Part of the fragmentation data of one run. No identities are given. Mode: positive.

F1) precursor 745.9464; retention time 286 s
| m/z | rel. int. |
|---|---|
| 342.242 | 100 |
| 745.947 | 90 |
| 280.169 | 72 |
| 183.151 | 68 |
| 211.147 | 66 |
| 199.110 | 63 |
| 209.094 | 55 |
| 169.136 | 42 |
| 326.173 | 37 |
| 227.106 | 36 |
| 393.250 | 36 |
| 439.261 | 35 |
| 197.132 | 30 |
| 308.162 | 30 |
| 343.247 | 26 |
| 181.100 | 26 |
| 421.247 | 23 |
| 70.067 | 20 |

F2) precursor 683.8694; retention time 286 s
| m/z | rel. int. |
|---|---|
| 120.082 | 100 |
| 406.712 | 69 |
| 371.194 | 69 |
| 295.169 | 55 |
| 86.098 | 53 |
| 613.319 | 39 |
| 231.172 | 35 |
| 407.213 | 35 |
| 371.693 | 31 |
| 182.082 | 30 |
| 480.249 | 27 |
| 403.179 | 25 |
| 136.078 | 24 |
| 293.165 | 24 |
| 307.166 | 17 |
| 211.146 | 17 |
| 536.789 | 17 |
| 480.746 | 16 |

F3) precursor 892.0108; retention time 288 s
| m/z | rel. int. |
|---|---|
| 292.133 | 100 |
| 892.011 | 75 |
| 421.176 | 62 |
| 136.078 | 51 |
| 342.243 | 43 |
| 681.427 | 29 |
| 181.100 | 25 |
| 197.132 | 21 |
| 169.136 | 21 |
| 681.927 | 20 |
| 183.150 | 16 |
| 745.948 | 16 |
| 730.385 | 16 |
| 422.180 | 15 |
| 293.135 | 13 |
| 275.104 | 13 |
| 211.145 | 12 |
| 617.295 | 12 |

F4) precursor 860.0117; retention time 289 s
| m/z | rel. int. |
|---|---|
| 860.013 | 100 |
| 258.112 | 66 |
| 230.116 | 50 |
| 730.958 | 46 |
| 169.136 | 42 |
| 731.461 | 40 |
| 850.508 | 38 |
| 197.131 | 37 |
| 615.876 | 33 |
| 851.007 | 33 |
| 441.313 | 30 |
| 231.173 | 30 |
| 437.209 | 27 |
| 240.100 | 27 |
| 567.320 | 23 |
| 211.147 | 22 |
| 851.508 | 21 |
| 454.235 | 19 |

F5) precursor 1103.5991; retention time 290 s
| m/z | rel. int. |
|---|---|
| 995.556 | 100 |
| 995.053 | 92 |
| 996.059 | 59 |
| 529.198 | 48 |
| 980.549 | 35 |
| 980.048 | 35 |
| 441.311 | 33 |
| 996.560 | 29 |
| 499.186 | 28 |
| 1103.602 | 25 |
| 400.154 | 25 |
| 981.051 | 25 |
| 1094.591 | 18 |
| 370.143 | 17 |
| 511.188 | 16 |
| 941.550 | 16 |
| 731.462 | 15 |
| 1094.092 | 15 |

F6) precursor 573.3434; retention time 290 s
| m/z | rel. int. |
|---|---|
| 169.136 | 100 |
| 230.117 | 81 |
| 258.112 | 66 |
| 86.098 | 57 |
| 231.172 | 52 |
| 197.130 | 49 |
| 212.106 | 44 |
| 240.100 | 42 |
| 213.088 | 35 |
| 70.067 | 29 |
| 338.145 | 28 |
| 195.077 | 26 |
| 167.082 | 23 |
| 409.212 | 21 |
| 437.205 | 21 |
| 183.153 | 21 |
| 511.309 | 20 |
| 241.088 | 19 |

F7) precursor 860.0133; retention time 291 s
| m/z | rel. int. |
|---|---|
| 860.014 | 100 |
| 258.111 | 86 |
| 230.117 | 81 |
| 169.136 | 70 |
| 730.959 | 51 |
| 197.131 | 50 |
| 850.506 | 42 |
| 231.173 | 41 |
| 441.312 | 39 |
| 615.877 | 37 |
| 437.208 | 36 |
| 240.101 | 35 |
| 731.463 | 34 |
| 851.006 | 33 |
| 211.147 | 32 |
| 310.216 | 28 |
| 338.140 | 27 |
| 409.213 | 26 |

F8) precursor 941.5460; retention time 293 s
| m/z | rel. int. |
|---|---|
| 941.545 | 100 |
| 292.133 | 78 |
| 421.177 | 64 |
| 136.077 | 37 |
| 441.312 | 25 |
| 181.100 | 23 |
| 730.385 | 20 |
| 730.961 | 19 |
| 825.962 | 18 |
| 731.462 | 17 |
| 231.173 | 16 |
| 826.464 | 16 |
| 617.301 | 14 |
| 211.147 | 14 |
| 422.180 | 14 |
| 882.505 | 14 |
| 275.106 | 13 |
| 293.136 | 13 |

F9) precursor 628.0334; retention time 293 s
| m/z | rel. int. |
|---|---|
| 136.077 | 100 |
| 292.132 | 73 |
| 181.100 | 53 |
| 231.173 | 42 |
| 421.178 | 32 |
| 169.136 | 28 |
| 86.099 | 28 |
| 197.131 | 23 |
| 275.105 | 18 |
| 183.152 | 16 |
| 258.111 | 14 |
| 293.132 | 13 |
| 70.068 | 13 |
| 118.088 | 12 |
| 264.138 | 11 |
| 422.181 | 10 |
| 617.299 | 9 |
| 211.146 | 9 |

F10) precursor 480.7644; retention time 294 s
| m/z | rel. int. |
|---|---|
| 136.078 | 100 |
| 181.099 | 27 |
| 137.080 | 21 |
| 292.128 | 16 |
| 457.734 | 16 |
| 421.180 | 13 |
| 169.136 | 10 |
| 119.050 | 10 |
| 91.056 | 10 |
| 70.068 | 10 |
| 458.241 | 9 |
| 147.046 | 9 |
| 458.739 | 8 |
| 275.109 | 8 |
| 264.145 | 7 |
| 227.105 | 7 |
| 422.204 | 6 |
| 195.081 | 6 |

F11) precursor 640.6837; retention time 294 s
| m/z | rel. int. |
|---|---|
| 136.077 | 100 |
| 181.100 | 32 |
| 292.131 | 17 |
| 137.079 | 15 |
| 86.099 | 8 |
| 169.136 | 7 |
| 275.105 | 7 |
| 484.259 | 6 |
| 91.055 | 5 |
| 202.092 | 5 |
| 211.147 | 5 |
| 230.115 | 5 |
| 119.051 | 5 |
| 258.079 | 5 |
| 147.043 | 5 |
| 525.933 | 4 |
| 70.068 | 4 |
| 515.787 | 4 |

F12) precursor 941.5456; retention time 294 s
| m/z | rel. int. |
|---|---|
| 941.544 | 100 |
| 292.133 | 96 |
| 421.177 | 76 |
| 136.078 | 51 |
| 441.313 | 33 |
| 181.099 | 30 |
| 730.387 | 22 |
| 231.173 | 21 |
| 730.959 | 20 |
| 731.462 | 20 |
| 825.962 | 18 |
| 275.105 | 17 |
| 293.135 | 17 |
| 211.147 | 17 |
| 826.463 | 16 |
| 617.299 | 16 |
| 422.181 | 16 |
| 197.131 | 15 |

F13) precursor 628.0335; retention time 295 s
| m/z | rel. int. |
|---|---|
| 136.077 | 100 |
| 292.133 | 65 |
| 181.099 | 48 |
| 231.173 | 44 |
| 86.099 | 34 |
| 421.174 | 30 |
| 169.136 | 22 |
| 197.131 | 21 |
| 275.107 | 15 |
| 118.088 | 14 |
| 422.179 | 13 |
| 258.112 | 13 |
| 510.809 | 13 |
| 293.139 | 12 |
| 183.151 | 11 |
| 211.146 | 11 |
| 264.135 | 10 |
| 137.081 | 9 |

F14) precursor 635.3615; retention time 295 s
| m/z | rel. int. |
|---|---|
| 136.078 | 100 |
| 292.134 | 34 |
| 181.098 | 31 |
| 421.179 | 15 |
| 197.131 | 14 |
| 137.081 | 14 |
| 183.150 | 10 |
| 182.104 | 10 |
| 231.171 | 10 |
| 169.133 | 8 |
| 86.098 | 7 |
| 258.116 | 7 |
| 275.108 | 7 |
| 326.177 | 6 |
| 293.133 | 6 |
| 342.251 | 6 |
| 230.118 | 6 |
| 211.146 | 6 |

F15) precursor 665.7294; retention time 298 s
| m/z | rel. int. |
|---|---|
| 622.036 | 100 |
| 136.077 | 36 |
| 249.162 | 27 |
| 231.174 | 25 |
| 405.217 | 23 |
| 86.099 | 22 |
| 258.111 | 18 |
| 169.135 | 16 |
| 101.072 | 16 |
| 623.039 | 15 |
| 197.133 | 15 |
| 292.133 | 14 |
| 70.068 | 14 |
| 277.155 | 13 |
| 534.265 | 12 |
| 211.145 | 11 |
| 229.159 | 10 |
| 230.114 | 10 |

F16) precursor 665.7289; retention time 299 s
| m/z | rel. int. |
|---|---|
| 622.035 | 100 |
| 136.078 | 65 |
| 231.173 | 58 |
| 249.164 | 48 |
| 86.099 | 43 |
| 405.219 | 39 |
| 292.132 | 35 |
| 534.260 | 35 |
| 258.111 | 34 |
| 169.137 | 27 |
| 277.158 | 21 |
| 230.117 | 20 |
| 197.131 | 19 |
| 183.151 | 17 |
| 623.037 | 17 |
| 101.073 | 15 |
| 211.146 | 14 |
| 421.176 | 13 |

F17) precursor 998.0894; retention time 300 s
| m/z | rel. int. |
|---|---|
| 998.087 | 100 |
| 405.218 | 51 |
| 534.262 | 46 |
| 258.111 | 32 |
| 441.312 | 28 |
| 249.163 | 21 |
| 277.158 | 18 |
| 843.471 | 18 |
| 535.265 | 15 |
| 730.960 | 14 |
| 731.462 | 14 |
| 730.384 | 13 |
| 883.005 | 13 |
| 136.078 | 12 |
| 882.503 | 12 |
| 101.073 | 11 |
| 231.173 | 11 |
| 421.176 | 11 |

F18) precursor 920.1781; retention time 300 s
| m/z | rel. int. |
|---|---|
| 491.224 | 100 |
| 653.368 | 79 |
| 583.330 | 71 |
| 340.167 | 48 |
| 166.055 | 42 |
| 453.251 | 37 |
| 265.124 | 35 |
| 492.226 | 34 |
| 654.378 | 33 |
| 638.354 | 32 |
| 227.106 | 28 |
| 455.272 | 26 |
| 584.333 | 26 |
| 296.199 | 22 |
| 197.132 | 20 |
| 226.122 | 20 |
| 201.127 | 20 |
| 342.182 | 19 |

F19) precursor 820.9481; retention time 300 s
| m/z | rel. int. |
|---|---|
| 341.186 | 100 |
| 244.132 | 51 |
| 251.154 | 45 |
| 364.241 | 43 |
| 342.191 | 21 |
| 120.082 | 18 |
| 223.157 | 12 |
| 365.240 | 9 |
| 166.064 | 9 |
| 234.127 | 9 |
| 245.136 | 9 |
| 252.156 | 9 |
| 147.079 | 8 |
| 183.151 | 8 |
| 395.229 | 7 |
| 211.149 | 7 |
| 367.235 | 5 |
| 136.080 | 5 |

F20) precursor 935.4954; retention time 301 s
| m/z | rel. int. |
|---|---|
| 341.186 | 100 |
| 244.131 | 33 |
| 342.189 | 21 |
| 120.082 | 10 |
| 296.166 | 7 |
| 395.233 | 7 |
| 245.134 | 7 |
| 488.257 | 6 |
| 821.429 | 6 |
| 526.274 | 6 |
| 708.340 | 5 |
| 278.152 | 4 |
| 340.168 | 4 |
| 229.158 | 4 |
| 147.078 | 4 |
| 195.116 | 3 |
| 822.427 | 3 |
| 226.123 | 3 |

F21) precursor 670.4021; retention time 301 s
| m/z | rel. int. |
|---|---|
| 622.036 | 100 |
| 136.076 | 39 |
| 623.041 | 31 |
| 199.184 | 30 |
| 292.133 | 20 |
| 169.138 | 15 |
| 249.163 | 14 |
| 197.131 | 13 |
| 647.349 | 13 |
| 227.179 | 12 |
| 421.177 | 12 |
| 86.098 | 12 |
| 181.100 | 10 |
| 326.174 | 10 |
| 199.112 | 9 |
| 405.226 | 9 |
| 144.078 | 9 |
| 183.152 | 8 |

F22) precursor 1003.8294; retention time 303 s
| m/z | rel. int. |
|---|---|
| 939.552 | 100 |
| 624.885 | 87 |
| 229.158 | 79 |
| 625.385 | 57 |
| 169.136 | 52 |
| 136.078 | 49 |
| 882.529 | 47 |
| 940.560 | 46 |
| 310.216 | 45 |
| 197.132 | 45 |
| 292.133 | 35 |
| 213.163 | 31 |
| 421.177 | 30 |
| 258.112 | 29 |
| 625.887 | 26 |
| 185.168 | 25 |
| 120.083 | 24 |
| 921.851 | 23 |

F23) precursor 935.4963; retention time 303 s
| m/z | rel. int. |
|---|---|
| 341.188 | 100 |
| 244.132 | 39 |
| 342.189 | 19 |
| 526.277 | 11 |
| 120.083 | 10 |
| 395.232 | 7 |
| 821.426 | 7 |
| 296.165 | 6 |
| 278.153 | 5 |
| 488.253 | 5 |
| 245.132 | 4 |
| 708.350 | 4 |
| 343.190 | 4 |
| 673.342 | 4 |
| 458.198 | 4 |
| 147.077 | 4 |
| 169.138 | 3 |
| 195.114 | 3 |

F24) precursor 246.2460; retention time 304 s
| m/z | rel. int. |
|---|---|
| 246.247 | 100 |
| 228.236 | 18 |
| 106.088 | 17 |
| 88.079 | 9 |
| 202.222 | 4 |

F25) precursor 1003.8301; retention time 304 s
| m/z | rel. int. |
|---|---|
| 229.158 | 100 |
| 939.554 | 99 |
| 624.885 | 90 |
| 169.136 | 71 |
| 136.078 | 62 |
| 197.131 | 61 |
| 625.388 | 61 |
| 310.217 | 59 |
| 882.531 | 55 |
| 940.556 | 54 |
| 213.163 | 37 |
| 292.133 | 36 |
| 120.083 | 33 |
| 258.111 | 30 |
| 421.180 | 29 |
| 921.856 | 28 |
| 185.167 | 27 |
| 985.569 | 25 |

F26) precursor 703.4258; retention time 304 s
| m/z | rel. int. |
|---|---|
| 136.078 | 100 |
| 231.175 | 86 |
| 292.134 | 86 |
| 227.179 | 83 |
| 199.183 | 78 |
| 86.098 | 65 |
| 647.345 | 51 |
| 421.175 | 39 |
| 183.151 | 32 |
| 258.113 | 31 |
| 181.100 | 30 |
| 211.149 | 23 |
| 197.132 | 20 |
| 518.311 | 20 |
| 390.243 | 20 |
| 648.354 | 20 |
| 169.136 | 19 |
| 70.067 | 18 |

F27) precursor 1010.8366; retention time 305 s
| m/z | rel. int. |
|---|---|
| 229.158 | 100 |
| 939.552 | 93 |
| 624.884 | 87 |
| 341.187 | 78 |
| 625.387 | 75 |
| 169.136 | 60 |
| 940.558 | 55 |
| 136.078 | 53 |
| 197.132 | 53 |
| 310.218 | 51 |
| 882.533 | 47 |
| 292.134 | 36 |
| 213.163 | 36 |
| 185.168 | 35 |
| 931.196 | 34 |
| 421.177 | 31 |
| 625.888 | 29 |
| 753.444 | 27 |

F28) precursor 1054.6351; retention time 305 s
| m/z | rel. int. |
|---|---|
| 1054.634 | 100 |
| 647.349 | 63 |
| 292.133 | 43 |
| 227.178 | 39 |
| 421.178 | 37 |
| 441.313 | 33 |
| 136.078 | 26 |
| 648.353 | 25 |
| 199.184 | 22 |
| 258.113 | 20 |
| 518.305 | 20 |
| 390.244 | 18 |
| 534.263 | 18 |
| 939.554 | 16 |
| 956.557 | 16 |
| 619.354 | 15 |
| 843.472 | 13 |
| 211.147 | 13 |

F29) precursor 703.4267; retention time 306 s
| m/z | rel. int. |
|---|---|
| 136.078 | 100 |
| 227.179 | 87 |
| 199.184 | 82 |
| 231.174 | 81 |
| 292.134 | 76 |
| 86.099 | 64 |
| 647.351 | 49 |
| 421.180 | 48 |
| 183.153 | 39 |
| 169.137 | 35 |
| 258.112 | 32 |
| 181.100 | 30 |
| 70.067 | 26 |
| 518.307 | 21 |
| 390.247 | 21 |
| 211.148 | 19 |
| 197.131 | 17 |
| 534.262 | 16 |

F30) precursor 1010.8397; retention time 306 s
| m/z | rel. int. |
|---|---|
| 939.553 | 100 |
| 624.887 | 82 |
| 229.158 | 81 |
| 625.389 | 60 |
| 341.188 | 57 |
| 169.136 | 55 |
| 197.133 | 54 |
| 940.559 | 48 |
| 882.534 | 44 |
| 310.218 | 44 |
| 136.078 | 41 |
| 185.168 | 32 |
| 213.163 | 28 |
| 292.133 | 27 |
| 421.178 | 27 |
| 258.113 | 25 |
| 120.083 | 25 |
| 931.199 | 22 |

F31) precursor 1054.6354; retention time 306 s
| m/z | rel. int. |
|---|---|
| 1054.635 | 100 |
| 647.350 | 71 |
| 292.134 | 41 |
| 227.179 | 40 |
| 441.314 | 36 |
| 421.179 | 32 |
| 518.305 | 25 |
| 136.078 | 24 |
| 648.352 | 24 |
| 199.184 | 19 |
| 534.264 | 19 |
| 258.113 | 17 |
| 956.558 | 16 |
| 390.246 | 16 |
| 939.551 | 14 |
| 619.353 | 13 |
| 843.477 | 11 |
| 407.271 | 11 |

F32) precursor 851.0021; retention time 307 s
| m/z | rel. int. |
|---|---|
| 437.210 | 100 |
| 231.174 | 60 |
| 169.136 | 59 |
| 338.141 | 55 |
| 409.215 | 54 |
| 441.315 | 41 |
| 550.295 | 38 |
| 211.148 | 31 |
| 183.152 | 28 |
| 438.213 | 23 |
| 86.099 | 20 |
| 607.317 | 19 |
| 324.233 | 17 |
| 197.132 | 16 |
| 630.848 | 14 |
| 735.920 | 14 |
| 410.218 | 14 |
| 736.423 | 13 |

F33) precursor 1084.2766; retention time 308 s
| m/z | rel. int. |
|---|---|
| 604.327 | 100 |
| 939.553 | 97 |
| 229.158 | 94 |
| 624.887 | 79 |
| 734.403 | 76 |
| 677.862 | 71 |
| 625.388 | 65 |
| 734.905 | 61 |
| 604.827 | 59 |
| 790.946 | 54 |
| 519.271 | 51 |
| 1001.031 | 50 |
| 940.556 | 50 |
| 1001.531 | 44 |
| 678.360 | 43 |
| 882.535 | 43 |
| 791.446 | 38 |
| 1002.032 | 38 |

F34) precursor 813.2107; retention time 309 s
| m/z | rel. int. |
|---|---|
| 229.158 | 100 |
| 169.137 | 56 |
| 143.120 | 50 |
| 519.274 | 49 |
| 136.078 | 39 |
| 120.083 | 39 |
| 483.751 | 36 |
| 604.324 | 34 |
| 197.134 | 31 |
| 258.112 | 30 |
| 292.133 | 30 |
| 341.188 | 27 |
| 171.116 | 26 |
| 181.101 | 24 |
| 363.177 | 24 |
| 604.828 | 24 |
| 519.772 | 23 |
| 70.068 | 22 |

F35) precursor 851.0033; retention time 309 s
| m/z | rel. int. |
|---|---|
| 437.210 | 100 |
| 169.137 | 77 |
| 231.174 | 63 |
| 409.216 | 63 |
| 338.141 | 61 |
| 441.314 | 40 |
| 211.148 | 36 |
| 550.296 | 36 |
| 183.153 | 31 |
| 438.214 | 25 |
| 86.099 | 23 |
| 197.132 | 22 |
| 607.317 | 17 |
| 324.234 | 16 |
| 410.218 | 16 |
| 630.848 | 14 |
| 711.406 | 13 |
| 185.167 | 13 |

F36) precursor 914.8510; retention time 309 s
| m/z | rel. int. |
|---|---|
| 475.230 | 100 |
| 653.372 | 90 |
| 583.333 | 87 |
| 227.107 | 73 |
| 453.253 | 55 |
| 326.176 | 51 |
| 340.167 | 39 |
| 638.362 | 35 |
| 584.339 | 35 |
| 654.373 | 31 |
| 455.273 | 25 |
| 476.233 | 24 |
| 635.363 | 23 |
| 249.131 | 23 |
| 342.186 | 21 |
| 199.110 | 20 |
| 226.122 | 20 |
| 636.351 | 18 |

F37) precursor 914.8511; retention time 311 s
| m/z | rel. int. |
|---|---|
| 583.334 | 100 |
| 475.230 | 89 |
| 653.373 | 83 |
| 227.107 | 79 |
| 453.254 | 57 |
| 326.176 | 53 |
| 340.166 | 53 |
| 455.274 | 44 |
| 584.335 | 40 |
| 342.186 | 32 |
| 249.130 | 32 |
| 638.362 | 32 |
| 654.375 | 29 |
| 199.111 | 27 |
| 635.363 | 23 |
| 476.233 | 23 |
| 296.202 | 20 |
| 226.123 | 19 |

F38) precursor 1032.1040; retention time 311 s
| m/z | rel. int. |
|---|---|
| 681.429 | 100 |
| 681.931 | 83 |
| 169.136 | 79 |
| 136.078 | 75 |
| 342.245 | 75 |
| 197.133 | 64 |
| 310.218 | 64 |
| 995.621 | 54 |
| 213.163 | 47 |
| 921.853 | 43 |
| 292.134 | 43 |
| 120.083 | 41 |
| 421.178 | 39 |
| 682.432 | 38 |
| 258.114 | 38 |
| 185.169 | 36 |
| 922.187 | 34 |
| 985.571 | 33 |

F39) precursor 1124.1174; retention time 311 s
| m/z | rel. int. |
|---|---|
| 475.231 | 100 |
| 583.333 | 81 |
| 227.107 | 47 |
| 326.177 | 44 |
| 1057.557 | 34 |
| 638.360 | 34 |
| 455.271 | 30 |
| 584.339 | 28 |
| 476.233 | 28 |
| 296.202 | 19 |
| 1058.561 | 18 |
| 249.132 | 17 |
| 908.503 | 16 |
| 342.187 | 15 |
| 620.351 | 15 |
| 537.313 | 14 |
| 395.272 | 13 |
| 1032.622 | 13 |

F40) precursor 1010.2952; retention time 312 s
| m/z | rel. int. |
|---|---|
| 640.375 | 100 |
| 392.199 | 61 |
| 323.176 | 42 |
| 641.375 | 38 |
| 120.084 | 34 |
| 231.175 | 34 |
| 410.214 | 34 |
| 169.136 | 33 |
| 491.269 | 29 |
| 640.877 | 29 |
| 197.131 | 28 |
| 136.079 | 27 |
| 187.110 | 21 |
| 821.426 | 20 |
| 341.189 | 19 |
| 441.317 | 18 |
| 941.565 | 18 |
| 526.283 | 17 |

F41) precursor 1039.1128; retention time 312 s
| m/z | rel. int. |
|---|---|
| 681.428 | 100 |
| 197.132 | 98 |
| 169.136 | 94 |
| 136.078 | 88 |
| 681.928 | 85 |
| 342.245 | 80 |
| 310.219 | 79 |
| 995.620 | 77 |
| 292.135 | 55 |
| 185.169 | 51 |
| 120.083 | 50 |
| 213.164 | 44 |
| 931.204 | 41 |
| 258.114 | 40 |
| 682.430 | 37 |
| 211.148 | 37 |
| 999.584 | 36 |
| 421.180 | 35 |

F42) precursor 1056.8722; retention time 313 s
| m/z | rel. int. |
|---|---|
| 730.963 | 100 |
| 310.218 | 85 |
| 231.174 | 81 |
| 136.078 | 80 |
| 441.314 | 80 |
| 169.137 | 79 |
| 731.466 | 76 |
| 197.132 | 74 |
| 921.857 | 70 |
| 922.188 | 57 |
| 421.178 | 53 |
| 258.113 | 49 |
| 213.163 | 49 |
| 185.169 | 49 |
| 292.133 | 47 |
| 921.526 | 44 |
| 922.526 | 44 |
| 731.968 | 37 |

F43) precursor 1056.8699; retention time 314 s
| m/z | rel. int. |
|---|---|
| 169.136 | 100 |
| 310.218 | 95 |
| 136.078 | 86 |
| 197.132 | 85 |
| 730.964 | 85 |
| 231.174 | 77 |
| 441.314 | 75 |
| 731.464 | 71 |
| 921.854 | 61 |
| 213.163 | 61 |
| 292.133 | 51 |
| 421.177 | 49 |
| 185.168 | 48 |
| 921.526 | 48 |
| 922.187 | 46 |
| 258.113 | 42 |
| 731.967 | 40 |
| 211.148 | 40 |

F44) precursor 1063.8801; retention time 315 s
| m/z | rel. int. |
|---|---|
| 730.965 | 100 |
| 169.137 | 99 |
| 731.466 | 96 |
| 441.314 | 94 |
| 197.131 | 90 |
| 310.218 | 87 |
| 231.175 | 83 |
| 136.078 | 81 |
| 931.200 | 72 |
| 213.164 | 60 |
| 421.178 | 59 |
| 292.134 | 58 |
| 185.168 | 50 |
| 258.112 | 46 |
| 753.445 | 42 |
| 931.530 | 42 |
| 999.590 | 40 |
| 731.964 | 40 |

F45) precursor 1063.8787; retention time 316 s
| m/z | rel. int. |
|---|---|
| 169.136 | 100 |
| 730.965 | 94 |
| 310.218 | 93 |
| 197.132 | 87 |
| 441.315 | 87 |
| 136.078 | 86 |
| 731.466 | 77 |
| 231.174 | 77 |
| 931.199 | 69 |
| 931.532 | 64 |
| 213.163 | 62 |
| 292.134 | 60 |
| 185.168 | 57 |
| 421.179 | 54 |
| 258.112 | 48 |
| 120.083 | 48 |
| 731.967 | 41 |
| 1034.614 | 40 |

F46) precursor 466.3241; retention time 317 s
| m/z | rel. int. |
|---|---|
| 412.292 | 100 |
| 337.258 | 87 |
| 319.248 | 50 |
| 413.296 | 40 |
| 227.147 | 38 |
| 199.153 | 29 |
| 209.135 | 29 |
| 213.168 | 28 |
| 338.261 | 27 |
| 158.083 | 25 |
| 225.167 | 20 |
| 320.250 | 16 |
| 185.137 | 14 |
| 159.119 | 12 |
| 121.104 | 11 |
| 241.200 | 11 |
| 211.150 | 11 |
| 107.088 | 11 |

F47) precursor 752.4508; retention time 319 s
| m/z | rel. int. |
|---|---|
| 261.164 | 100 |
| 231.174 | 72 |
| 86.099 | 59 |
| 233.169 | 55 |
| 374.250 | 38 |
| 292.135 | 32 |
| 120.083 | 26 |
| 183.151 | 25 |
| 375.256 | 22 |
| 421.183 | 20 |
| 258.112 | 20 |
| 405.217 | 19 |
| 249.165 | 18 |
| 262.168 | 17 |
| 711.404 | 17 |
| 169.136 | 17 |
| 197.132 | 16 |
| 136.080 | 15 |

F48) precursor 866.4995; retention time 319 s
| m/z | rel. int. |
|---|---|
| 604.325 | 100 |
| 231.175 | 97 |
| 143.120 | 91 |
| 519.271 | 77 |
| 483.754 | 60 |
| 677.861 | 58 |
| 604.827 | 46 |
| 136.078 | 45 |
| 592.804 | 41 |
| 678.363 | 40 |
| 519.772 | 39 |
| 169.137 | 37 |
| 421.178 | 35 |
| 734.403 | 35 |
| 86.099 | 34 |
| 171.117 | 33 |
| 183.153 | 31 |
| 292.134 | 30 |

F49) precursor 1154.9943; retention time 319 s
| m/z | rel. int. |
|---|---|
| 604.326 | 100 |
| 441.314 | 81 |
| 677.862 | 80 |
| 734.403 | 80 |
| 1001.033 | 77 |
| 1001.533 | 71 |
| 734.904 | 65 |
| 730.963 | 64 |
| 1151.712 | 63 |
| 731.464 | 55 |
| 604.828 | 55 |
| 678.365 | 49 |
| 791.449 | 49 |
| 790.944 | 48 |
| 1002.035 | 45 |
| 519.273 | 43 |
| 1152.710 | 39 |
| 421.179 | 35 |

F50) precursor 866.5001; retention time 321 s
| m/z | rel. int. |
|---|---|
| 519.273 | 100 |
| 231.174 | 92 |
| 143.120 | 86 |
| 483.751 | 73 |
| 604.323 | 73 |
| 519.773 | 60 |
| 86.098 | 53 |
| 136.078 | 52 |
| 734.908 | 49 |
| 677.858 | 48 |
| 197.131 | 46 |
| 441.314 | 45 |
| 169.135 | 44 |
| 171.115 | 42 |
| 592.806 | 41 |
| 292.136 | 40 |
| 604.828 | 39 |
| 120.082 | 38 |

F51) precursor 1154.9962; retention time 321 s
| m/z | rel. int. |
|---|---|
| 604.323 | 100 |
| 734.401 | 90 |
| 1001.530 | 79 |
| 730.963 | 76 |
| 734.906 | 73 |
| 1151.711 | 72 |
| 441.316 | 69 |
| 731.467 | 61 |
| 604.828 | 60 |
| 677.860 | 60 |
| 1001.035 | 60 |
| 678.364 | 58 |
| 231.173 | 46 |
| 790.948 | 45 |
| 1002.029 | 44 |
| 519.273 | 42 |
| 169.136 | 41 |
| 421.180 | 39 |

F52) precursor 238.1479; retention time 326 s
| m/z | rel. int. |
|---|---|
| 178.126 | 100 |
| 136.115 | 20 |
| 148.078 | 20 |
| 238.149 | 12 |
| 109.069 | 11 |
| 179.128 | 7 |
| 150.130 | 6 |
| 137.099 | 5 |
| 149.087 | 4 |
| 135.107 | 4 |

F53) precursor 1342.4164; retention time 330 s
| m/z | rel. int. |
|---|---|
| 475.232 | 100 |
| 583.333 | 55 |
| 1057.552 | 42 |
| 326.174 | 34 |
| 227.106 | 32 |
| 476.230 | 27 |
| 1032.626 | 27 |
| 584.338 | 26 |
| 1058.555 | 25 |
| 638.362 | 19 |
| 300.199 | 15 |
| 1033.633 | 15 |
| 603.284 | 14 |
| 340.169 | 14 |
| 1071.599 | 13 |
| 968.033 | 12 |
| 455.273 | 12 |
| 308.201 | 12 |

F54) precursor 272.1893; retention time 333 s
| m/z | rel. int. |
|---|---|
| 195.141 | 100 |
| 149.136 | 32 |
| 151.151 | 32 |
| 109.103 | 31 |
| 167.146 | 23 |
| 139.077 | 19 |
| 137.099 | 17 |
| 135.084 | 14 |
| 196.145 | 12 |
| 111.083 | 9 |
| 191.144 | 9 |
| 125.100 | 8 |
| 107.087 | 8 |
| 193.163 | 8 |
| 177.127 | 7 |
| 255.163 | 7 |
| 123.120 | 6 |
| 153.094 | 6 |

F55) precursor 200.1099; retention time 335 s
| m/z | rel. int. |
|---|---|
| 109.054 | 100 |
| 200.111 | 33 |
| 107.074 | 20 |
| 106.067 | 20 |
| 108.046 | 19 |
| 185.086 | 7 |
| 110.058 | 5 |
| 80.052 | 3 |
| 155.084 | 3 |
| 165.078 | 2 |

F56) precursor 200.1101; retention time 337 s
| m/z | rel. int. |
|---|---|
| 109.055 | 100 |
| 200.111 | 22 |
| 108.047 | 17 |
| 107.075 | 13 |
| 106.067 | 11 |
| 110.057 | 7 |
| 198.093 | 7 |
| 154.069 | 6 |
| 155.076 | 5 |
| 185.087 | 5 |
| 183.083 | 4 |
| 167.073 | 3 |
| 80.054 | 3 |
| 91.058 | 3 |
| 81.060 | 3 |
| 128.065 | 3 |
| 79.058 | 3 |
| 174.092 | 2 |

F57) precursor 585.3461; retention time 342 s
| m/z | rel. int. |
|---|---|
| 216.127 | 100 |
| 585.345 | 40 |
| 371.223 | 37 |
| 324.223 | 15 |
| 217.131 | 13 |
| 159.069 | 12 |
| 202.113 | 12 |
| 558.023 | 11 |
| 123.119 | 10 |
| 372.230 | 9 |
| 242.143 | 8 |
| 115.038 | 7 |
| 218.126 | 6 |
| 176.092 | 5 |

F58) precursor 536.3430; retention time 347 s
| m/z | rel. int. |
|---|---|
| 184.076 | 100 |
| 518.333 | 27 |
| 104.109 | 15 |
| 519.335 | 9 |
| 185.081 | 6 |
| 481.095 | 6 |
| 125.001 | 3 |
| 500.316 | 3 |
| 500.749 | 3 |
| 279.040 | 3 |
| 500.253 | 3 |
| 425.104 | 2 |
| 258.114 | 2 |
| 186.071 | 2 |

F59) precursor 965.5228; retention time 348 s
| m/z | rel. int. |
|---|---|
| 965.524 | 100 |
| 507.140 | 11 |
| 183.151 | 4 |
| 298.180 | 3 |
| 86.101 | 3 |
| 136.077 | 3 |
| 120.081 | 3 |
| 181.100 | 3 |
| 280.171 | 3 |
| 323.186 | 2 |
| 110.076 | 2 |
| 231.172 | 2 |
| 331.103 | 2 |
| 508.136 | 2 |
| 251.146 | 2 |
| 963.504 | 2 |

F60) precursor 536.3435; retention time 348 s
| m/z | rel. int. |
|---|---|
| 184.076 | 100 |
| 518.332 | 31 |
| 104.109 | 20 |
| 519.338 | 10 |
| 185.079 | 6 |
| 125.003 | 3 |
| 86.100 | 3 |
| 500.316 | 2 |
| 258.114 | 2 |

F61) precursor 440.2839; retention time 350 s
| m/z | rel. int. |
|---|---|
| 184.076 | 100 |
| 104.109 | 15 |
| 440.285 | 11 |
| 125.002 | 10 |
| 185.079 | 8 |
| 257.217 | 6 |
| 86.099 | 5 |
| 422.271 | 2 |
| 166.065 | 2 |

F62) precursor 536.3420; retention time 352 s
| m/z | rel. int. |
|---|---|
| 184.076 | 100 |
| 104.109 | 18 |
| 518.332 | 12 |
| 534.327 | 12 |
| 185.078 | 5 |
| 519.336 | 5 |
| 125.001 | 4 |
| 258.115 | 3 |
| 516.313 | 3 |
| 195.089 | 3 |
| 86.098 | 2 |

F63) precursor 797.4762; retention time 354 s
| m/z | rel. int. |
|---|---|
| 423.370 | 100 |
| 441.378 | 91 |
| 141.020 | 41 |
| 203.183 | 25 |
| 424.372 | 25 |
| 442.380 | 22 |
| 217.198 | 19 |
| 163.063 | 18 |
| 599.403 | 18 |
| 405.354 | 16 |
| 159.030 | 12 |
| 177.044 | 11 |
| 149.135 | 11 |
| 247.210 | 11 |
| 135.119 | 9 |
| 163.148 | 9 |
| 207.177 | 9 |
| 177.168 | 9 |

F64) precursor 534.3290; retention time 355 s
| m/z | rel. int. |
|---|---|
| 184.077 | 100 |
| 518.331 | 29 |
| 104.110 | 25 |
| 519.337 | 7 |
| 86.099 | 6 |
| 534.323 | 4 |
| 185.081 | 4 |
| 258.112 | 4 |
| 125.001 | 3 |
| 500.322 | 3 |
| 520.343 | 3 |
| 105.113 | 2 |

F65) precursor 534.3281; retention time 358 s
| m/z | rel. int. |
|---|---|
| 184.076 | 100 |
| 104.110 | 12 |
| 534.328 | 11 |
| 125.005 | 5 |
| 185.078 | 5 |
| 86.098 | 4 |

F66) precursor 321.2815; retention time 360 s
| m/z | rel. int. |
|---|---|
| 209.154 | 100 |
| 321.280 | 13 |
| 210.158 | 13 |
| 127.071 | 7 |
| 177.057 | 7 |
| 139.076 | 6 |
| 153.063 | 5 |

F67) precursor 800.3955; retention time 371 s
| m/z | rel. int. |
|---|---|
| 554.296 | 100 |
| 335.263 | 87 |
| 555.300 | 35 |
| 152.073 | 33 |
| 336.267 | 20 |
| 584.305 | 17 |
| 536.286 | 17 |
| 188.095 | 12 |
| 220.038 | 10 |
| 602.319 | 10 |
| 800.396 | 9 |
| 140.073 | 9 |
| 764.375 | 8 |
| 585.310 | 8 |
| 476.283 | 7 |
| 122.060 | 7 |
| 537.289 | 6 |
| 556.297 | 6 |

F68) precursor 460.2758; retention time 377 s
| m/z | rel. int. |
|---|---|
| 119.087 | 100 |
| 135.082 | 58 |
| 107.088 | 11 |
| 120.091 | 8 |
| 129.057 | 8 |
| 415.219 | 5 |
| 136.086 | 5 |
| 147.067 | 5 |
| 281.142 | 4 |
| 111.046 | 4 |
| 108.090 | 3 |
| 91.055 | 2 |

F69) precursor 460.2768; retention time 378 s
| m/z | rel. int. |
|---|---|
| 119.088 | 100 |
| 135.083 | 60 |
| 120.091 | 12 |
| 107.088 | 12 |
| 129.056 | 7 |
| 136.087 | 6 |
| 281.141 | 5 |
| 415.218 | 5 |
| 133.068 | 4 |
| 111.047 | 4 |
| 147.068 | 3 |
| 85.031 | 2 |

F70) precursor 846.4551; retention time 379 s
| m/z | rel. int. |
|---|---|
| 415.218 | 100 |
| 437.200 | 84 |
| 119.088 | 76 |
| 135.083 | 33 |
| 281.143 | 28 |
| 416.221 | 27 |
| 438.204 | 9 |
| 120.091 | 7 |
| 147.068 | 7 |
| 129.057 | 5 |
| 417.224 | 5 |
| 282.146 | 5 |
| 432.245 | 3 |
| 136.087 | 3 |
| 300.116 | 3 |
| 367.154 | 2 |
| 434.192 | 2 |
| 295.122 | 2 |

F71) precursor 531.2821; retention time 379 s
| m/z | rel. int. |
|---|---|
| 119.088 | 100 |
| 133.067 | 16 |
| 263.132 | 13 |
| 120.091 | 11 |
| 135.082 | 7 |
| 129.057 | 2 |

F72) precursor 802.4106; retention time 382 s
| m/z | rel. int. |
|---|---|
| 337.279 | 100 |
| 338.283 | 24 |
| 220.041 | 21 |
| 556.314 | 12 |
| 268.063 | 5 |
| 250.052 | 5 |
| 152.073 | 5 |
| 466.140 | 4 |
| 557.317 | 4 |
| 802.406 | 3 |
| 448.128 | 3 |
| 430.117 | 3 |
| 586.326 | 2 |
| 286.073 | 2 |
| 339.286 | 2 |
| 604.327 | 2 |
| 766.389 | 2 |

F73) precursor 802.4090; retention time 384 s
| m/z | rel. int. |
|---|---|
| 337.280 | 100 |
| 220.040 | 26 |
| 338.283 | 22 |
| 556.313 | 10 |
| 557.312 | 6 |
| 437.204 | 5 |
| 268.063 | 5 |
| 250.053 | 5 |
| 339.287 | 4 |
| 466.138 | 3 |
| 766.389 | 3 |
| 448.136 | 3 |
| 586.320 | 3 |
| 263.236 | 3 |
| 391.255 | 2 |
| 784.403 | 2 |
| 251.056 | 2 |
| 644.030 | 2 |

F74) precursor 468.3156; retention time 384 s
| m/z | rel. int. |
|---|---|
| 184.076 | 100 |
| 104.109 | 20 |
| 468.315 | 17 |
| 125.002 | 8 |
| 185.080 | 8 |
| 285.247 | 6 |
| 450.305 | 4 |
| 86.098 | 3 |
| 258.114 | 3 |

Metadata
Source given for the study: food metagenome
Instrument: maXis
Extract: ethanol-water
Material: food
Method: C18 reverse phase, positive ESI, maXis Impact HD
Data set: GFOP - Food - Plate1-26;28
Accession: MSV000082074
